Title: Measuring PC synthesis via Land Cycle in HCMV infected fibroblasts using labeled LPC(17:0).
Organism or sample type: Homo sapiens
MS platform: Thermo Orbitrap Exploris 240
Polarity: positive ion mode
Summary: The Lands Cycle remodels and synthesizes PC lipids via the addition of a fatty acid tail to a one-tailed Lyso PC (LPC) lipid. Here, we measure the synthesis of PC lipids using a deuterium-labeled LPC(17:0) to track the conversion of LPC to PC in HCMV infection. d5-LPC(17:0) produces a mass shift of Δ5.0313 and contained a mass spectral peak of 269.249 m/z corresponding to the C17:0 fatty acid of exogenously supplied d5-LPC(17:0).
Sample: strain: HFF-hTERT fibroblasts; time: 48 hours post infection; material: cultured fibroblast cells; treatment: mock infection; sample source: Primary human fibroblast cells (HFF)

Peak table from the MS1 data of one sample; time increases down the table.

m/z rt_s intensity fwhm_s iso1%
827.7086 706 8.3e5 6 63
645.5576 709 4.7e6 5 48
640.6023 709 2.6e6 4 43
724.6959 709 2.2e6 5 53
1268.1269 709 1.1e6 3 91
690.6176 710 2.3e6 5 54
774.7112 710 2.2e6 5 59
695.5730 710 1.8e6 5 51
922.7841 713 1.1e6 7 63
853.7241 714 1.2e6 8 62
716.6333 714 1.1e7 4 53
800.7269 714 6.3e6 4 58
721.5886 714 5.5e6 4 51
848.7687 714 5.4e6 8 56
932.8623 714 2.7e6 8 65
737.5626 714 1.2e6 4 53
786.7113 714 1.2e6 4 60
758.6800 715 8.6e5 4 51
666.6179 717 4.4e6 5 48
671.5733 717 3.9e6 5 50
750.7113 717 2.7e6 6 59
958.8785 719 4.4e6 8 72
944.8629 719 9.1e5 7 65
874.7844 719 8.6e6 8 64
879.7397 719 2.0e6 7 66
836.7688 719 1.2e6 7 53
924.7998 721 1.1e6 7 62
659.5733 724 1.4e6 5 49
716.6334 724 1.3e6 5 61
800.7269 724 1.1e6 5 64
721.5887 724 8.1e5 5 55
654.6180 724 7.6e5 5 48
984.8941 724 5.3e6 7 67
905.7553 724 2.3e6 7 67
862.7844 724 1.4e6 6 49
970.8785 724 1.1e6 6 70
946.8788 724 7.1e5 6 72
942.8471 724 7.0e5 7 67
900.8000 725 1.0e7 7 63
742.6490 725 2.1e6 4 50
826.7426 725 1.2e6 4 65
747.6043 725 8.5e5 4 55
824.7691 727 5.0e6 5 57
908.8624 727 2.9e6 5 65
829.7244 727 1.2e6 4 54
692.6333 731 3.7e6 5 51
776.7270 731 3.3e6 5 60
697.5887 731 2.6e6 5 51
855.7397 732 2.4e6 6 59
1322.1740 732 8.1e5 4 93
892.8313 732 7.2e5 6 70
850.7844 733 1.5e7 5 60
934.8780 733 6.5e6 6 64
920.8625 733 1.5e6 6 56
647.5732 733 7.5e6 5 48
1272.1582 733 3.4e6 4 98
726.7115 733 3.4e6 5 53
1267.2029 733 3.0e6 3 86
642.6179 733 2.9e6 4 42
1896.7418 733 8.6e5 3 150
924.7997 733 7.2e5 5 53
718.6489 734 3.3e6 5 52
802.7424 734 1.2e6 5 59
723.6043 734 1.1e6 5 54
1293.2187 736 1.2e6 4 90
1298.1740 736 1.1e6 3 115
881.7552 737 2.2e6 8 61
876.7998 737 2.3e7 7 63
960.8940 737 6.6e6 7 68
918.8466 737 8.9e5 7 56
369.3514 738 4.5e7 5 30
668.6335 738 3.3e7 5 47
1319.2343 738 2.2e7 4 102
673.5885 738 1.5e7 6 50
752.7268 738 9.8e6 6 59
1324.1895 738 6.8e6 5 105
738.7115 738 1.9e6 6 54
946.8784 738 1.6e6 7 70
710.6802 738 1.4e6 6 59
1302.2071 738 1.3e6 3 70
1974.7888 738 1.2e6 4 132
1019.9503 738 1.2e6 4 68
950.8158 738 7.4e5 6 71
689.5624 739 1.2e6 7 47
838.7843 740 9.7e5 6 48
706.6489 741 8.9e5 5 54
902.8156 742 1.4e7 7 65
986.9097 742 8.1e6 6 69
972.8940 742 2.0e6 6 61
926.8153 742 1.2e6 10 64
944.8627 742 1.2e6 6 62
907.7709 743 3.0e6 7 63
744.6647 743 2.2e6 5 60
828.7582 743 1.1e6 6 60
661.5889 743 1.0e6 5 49
749.6197 743 9.8e5 5 54
864.8001 745 1.5e6 6 53
948.8945 745 7.9e5 7 70
694.6491 746 4.7e6 6 49
778.7427 746 4.1e6 5 56
699.6044 746 3.7e6 6 54
952.8316 746 7.5e5 7 74
890.8157 749 9.5e5 9 58
770.6801 751 8.6e5 5 58
852.8003 753 4.9e6 5 61
936.8939 753 3.7e6 5 60
857.7556 753 1.2e6 5 52
687.6045 753 9.3e5 9 46
922.8783 753 7.5e5 5 68
928.8313 754 1.2e6 10 69
720.6647 755 4.2e6 4 52
804.7583 755 3.5e6 4 64
725.6201 755 2.8e6 5 56
962.9099 756 5.3e6 7 68
948.8943 756 1.0e6 7 77
878.8158 757 9.2e6 6 63
883.7711 757 2.2e6 6 60
974.9099 761 7.6e5 7 71
909.7867 762 1.4e6 7 57
746.6804 762 8.4e5 7 60
904.8314 763 7.0e6 6 69
369.3515 763 6.8e6 7 29
675.6044 763 5.2e6 5 49
988.9255 763 3.6e6 7 67
754.7427 763 2.6e6 5 57
670.6493 763 1.7e6 5 50
1328.2210 763 1.6e6 4 96
1323.2657 763 8.6e5 3 97
696.6647 766 3.4e6 4 49
780.7583 766 3.0e6 5 62
701.6200 767 3.9e6 5 56
930.8468 767 1.2e6 9 64
722.6805 774 1.0e6 6 56
727.6358 774 8.7e5 6 54
806.7741 774 9.8e5 6 56
880.8316 777 2.5e6 6 57
964.9256 777 1.7e6 6 72
906.8471 782 2.5e6 6 70
990.9412 782 1.7e6 6 69
369.3515 782 8.2e5 6 31
748.6958 783 3.0e6 5 59
832.7896 783 2.2e6 5 69
753.6511 783 1.9e6 5 52
932.8626 786 1.1e6 7 66
1016.9569 786 7.2e5 6 70
729.6515 794 1.6e6 5 51
369.3515 794 1.6e6 6 27
808.7897 794 1.5e6 5 59
724.6961 794 1.5e6 5 51
760.5845 794 9.6e5 3 52
750.7115 800 8.7e5 6 57
908.8627 801 1.6e6 5 62
992.9568 801 9.3e5 5 70
776.7271 808 2.1e6 4 57
860.8206 808 1.4e6 4 71
781.6824 808 1.1e6 4 62
960.8944 808 7.5e5 9 69
922.8571 817 9.7e5 6 68
757.6823 820 3.8e6 4 50
752.7270 820 3.8e6 4 61
836.8206 820 3.0e6 5 60
369.3515 820 2.7e6 5 28
948.8730 820 1.1e6 5 73
778.7427 825 7.2e5 6 67
759.6981 844 7.4e5 5 59
369.3515 845 1.5e6 6 27
780.7583 846 2.2e6 5 61
785.7136 846 1.7e6 5 58
864.8518 846 1.7e6 6 62
760.5844 852 8.7e5 3 46
399.1778 1030 2.2e6 500 -
489.2247 1035 8.2e5 505 -
441.2247 1042 1.4e6 513 -
492.4046 1051 2.4e6 570 -
257.2668 1052 9.7e5 843 -
671.6011 1070 7.5e5 592 -
209.1172 1074 7.8e5 84 -
493.4080 1077 7.9e5 522 -
394.2225 1079 1.4e6 604 -
376.2118 1079 1.1e6 680 -
436.2693 1083 8.7e5 640 -
209.1172 1110 7.8e5 37 -
209.1172 1134 7.5e5 42 -
209.1172 1173 7.0e5 20 -
209.1172 1205 7.3e5 59 -
209.1172 1258 7.4e5 27 -
413.2662 1275 9.3e5 585 -
358.2013 1277 1.2e6 835 -
209.1172 1296 8.8e5 35 -
760.5846 1308 2.2e6 3 45
786.6003 1308 1.2e6 3 -
285.2980 1308 1.1e6 811 10
789.6195 1308 7.6e5 3 -
256.2633 1621 1.4e7 21 17
284.2946 1633 1.5e7 16 19
391.2843 1649 8.4e6 13 27
492.4046 1649 5.2e6 14 34
413.2662 1649 4.2e6 14 27
478.3890 1649 9.8e5 14 33
338.3417 1654 3.3e6 9 23
